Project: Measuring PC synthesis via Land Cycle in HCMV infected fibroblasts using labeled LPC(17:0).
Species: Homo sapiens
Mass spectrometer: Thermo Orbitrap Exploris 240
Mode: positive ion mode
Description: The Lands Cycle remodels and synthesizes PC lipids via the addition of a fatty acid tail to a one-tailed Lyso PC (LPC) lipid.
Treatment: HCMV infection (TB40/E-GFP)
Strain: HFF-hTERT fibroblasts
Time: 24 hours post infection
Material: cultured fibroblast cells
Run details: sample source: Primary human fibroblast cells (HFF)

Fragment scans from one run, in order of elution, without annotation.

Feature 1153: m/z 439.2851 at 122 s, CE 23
93.123	5
106.127	5
116.981	4
138.128	4
165.000	4
277.106	4
310.133	66
311.129	23
329.168	4
396.918	6
424.951	100
425.951	24
439.284	9

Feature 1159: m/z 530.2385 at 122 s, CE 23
60.961	28
105.059	24
118.844	30
274.280	27
282.831	23
476.670	26
498.934	100

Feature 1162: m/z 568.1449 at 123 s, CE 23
166.862	98
177.074	100
198.817	97

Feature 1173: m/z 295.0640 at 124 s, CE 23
65.928	35
80.948	30
137.064	30
145.005	60
175.870	30
189.956	24
191.860	26
194.022	27
254.106	29
262.971	35
277.177	31
295.065	100

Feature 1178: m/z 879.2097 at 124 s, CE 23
118.067	10
125.978	9
142.873	11
186.226	9
306.366	12
314.055	10
378.438	12
533.675	11
739.746	10
879.211	100

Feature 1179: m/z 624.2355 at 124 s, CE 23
177.012	78
184.074	98
199.171	100
239.094	82
502.553	75
582.602	98

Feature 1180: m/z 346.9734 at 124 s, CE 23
127.837	2
272.992	5
276.986	8
291.002	96
304.995	4
305.017	94
309.012	11
323.028	7
332.958	9
346.974	100

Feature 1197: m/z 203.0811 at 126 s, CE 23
87.076	1
93.054	1
129.018	2
133.100	1
140.968	1
172.993	2
184.993	4
188.988	7
189.005	1
203.081	100

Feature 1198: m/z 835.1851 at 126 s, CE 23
303.122	43
340.092	40
347.150	37
355.070	43
356.070	64
357.069	44
358.069	53
407.334	47
464.181	40
522.722	48
529.442	47
599.117	100
754.631	41
763.536	51

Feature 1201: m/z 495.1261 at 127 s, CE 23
495.126	100

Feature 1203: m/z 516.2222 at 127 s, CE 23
80.948	20
80.962	22
95.078	18
110.121	18
129.168	18
140.081	24
158.009	21
238.137	20
307.294	23
373.342	21
407.073	100
424.146	21
484.918	23

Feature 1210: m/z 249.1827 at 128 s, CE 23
80.948	1
174.044	1
231.174	1
249.182	100

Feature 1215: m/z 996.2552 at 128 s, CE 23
129.088	9
193.050	100
202.089	14
237.076	50
243.225	8
288.009	7
375.235	9
385.062	13
385.091	81
406.053	9
407.074	17
420.663	9
429.118	42
515.282	8
535.229	11
577.134	59
599.115	68
600.118	21
621.160	26
672.815	8
725.151	12
769.176	56
813.202	38
898.771	9
961.220	68
962.222	11

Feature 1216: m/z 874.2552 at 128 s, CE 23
193.050	3
237.076	3
429.117	3
599.120	2
813.204	4
857.228	100
858.233	6

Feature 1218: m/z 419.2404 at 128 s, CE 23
80.948	1
419.240	100

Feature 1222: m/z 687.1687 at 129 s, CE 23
88.956	2
104.943	2
157.114	1
337.299	2
355.068	2
356.070	3
357.067	2
358.072	2
360.029	2
429.088	2
430.087	3
431.086	5
432.086	5
620.624	2
687.167	100

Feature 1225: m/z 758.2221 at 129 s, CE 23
80.948	4
132.827	4
149.045	12
152.080	4
167.056	10
182.791	4
202.089	7
221.085	12
225.044	7
239.095	15
281.051	36
284.126	4
295.104	7
299.062	100
312.354	4
341.019	12
355.070	37
359.028	41
369.124	5
415.037	38
429.089	60
475.005	7
503.107	48
685.999	4
758.222	7

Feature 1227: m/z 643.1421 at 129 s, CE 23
72.930	86
107.866	85
114.963	100
153.927	83
448.177	89
450.210	96
540.657	96
556.497	95

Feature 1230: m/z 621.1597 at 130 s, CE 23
149.023	3
193.050	9
237.076	2
577.134	13
621.159	100

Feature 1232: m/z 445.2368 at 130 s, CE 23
89.971	1
99.019	1
158.089	1
306.801	1
327.141	1
356.822	1
359.029	2
445.237	100

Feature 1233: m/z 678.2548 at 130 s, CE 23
107.979	92
191.895	91
192.964	69
226.045	73
249.025	85
249.730	75
302.123	100
346.322	77
350.380	68
380.963	75
410.462	89
460.965	83
480.827	85

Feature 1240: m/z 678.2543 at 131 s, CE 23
75.344	80
84.709	100
103.344	95
127.692	79
149.501	91
168.581	85
234.965	85
350.427	87
484.949	95

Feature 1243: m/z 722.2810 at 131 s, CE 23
102.128	100
186.926	39
288.077	44
316.160	37
494.097	55
600.122	70
663.432	37

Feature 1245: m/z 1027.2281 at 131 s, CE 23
155.181	6
192.092	5
239.097	6
245.255	5
290.348	6
342.681	6
378.869	5
451.100	15
599.115	100
600.118	19
643.142	17
935.235	6

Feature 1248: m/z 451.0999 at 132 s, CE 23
451.100	100

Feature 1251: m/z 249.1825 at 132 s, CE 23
53.992	93
83.954	93
124.072	98
142.822	97
158.066	94
200.197	100
229.127	92

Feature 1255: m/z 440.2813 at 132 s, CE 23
70.054	3
80.948	3
149.059	3
202.089	5
227.010	3
310.133	3
311.130	100
425.951	11
426.949	5
440.282	16

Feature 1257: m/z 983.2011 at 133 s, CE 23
261.249	10
349.873	9
362.274	10
407.075	17
448.312	11
599.115	100
600.121	28

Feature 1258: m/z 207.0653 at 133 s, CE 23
48.914	7
59.893	8
189.164	8
200.865	8
207.065	100

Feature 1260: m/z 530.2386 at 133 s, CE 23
71.951	59
80.948	77
381.762	64
498.936	100
516.753	56
517.839	64

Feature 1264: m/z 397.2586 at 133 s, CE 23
119.023	61
186.060	55
198.992	50
215.753	61
319.765	52
382.903	100
383.906	63

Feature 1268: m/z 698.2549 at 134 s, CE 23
87.097	51
118.110	61
221.084	62
239.094	100
243.050	48
263.724	48
295.104	99
359.120	44
369.123	84
509.080	54
593.925	50
620.365	56

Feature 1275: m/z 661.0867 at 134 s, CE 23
82.945	2
124.057	1
193.049	1
225.161	1
237.076	1
279.800	1
280.721	1
330.347	1
416.807	1
516.811	1
601.120	3
633.091	1
661.086	100

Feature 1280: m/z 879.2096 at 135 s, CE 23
159.859	2
165.157	2
228.939	2
278.986	2
302.745	4
320.755	3
349.244	2
509.710	2
599.115	14
709.206	2
736.690	2
820.912	7
879.210	100

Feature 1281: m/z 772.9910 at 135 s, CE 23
80.948	61
202.089	22
232.256	13
239.095	27
317.981	13
414.185	16
556.118	14
599.114	100
601.122	19
643.142	38
653.062	17
666.138	15
772.985	98

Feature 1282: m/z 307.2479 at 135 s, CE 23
52.074	11
53.026	9
80.948	14
90.009	9
91.894	10
216.032	10
242.847	10
262.988	11
292.999	100

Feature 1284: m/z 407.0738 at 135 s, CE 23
332.958	1
407.073	100

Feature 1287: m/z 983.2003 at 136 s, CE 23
112.891	8
202.089	16
253.116	7
340.863	13
350.892	9
408.851	10
534.916	9
580.908	9
599.116	100
600.118	59
601.118	37

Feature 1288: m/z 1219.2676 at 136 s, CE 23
202.089	4
268.276	3
304.776	3
407.074	4
599.116	98
600.119	22
601.119	5
643.142	100
644.145	5
877.480	3

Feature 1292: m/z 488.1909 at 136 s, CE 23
91.124	91
103.070	92
200.015	88
311.172	97
342.332	100
404.082	95
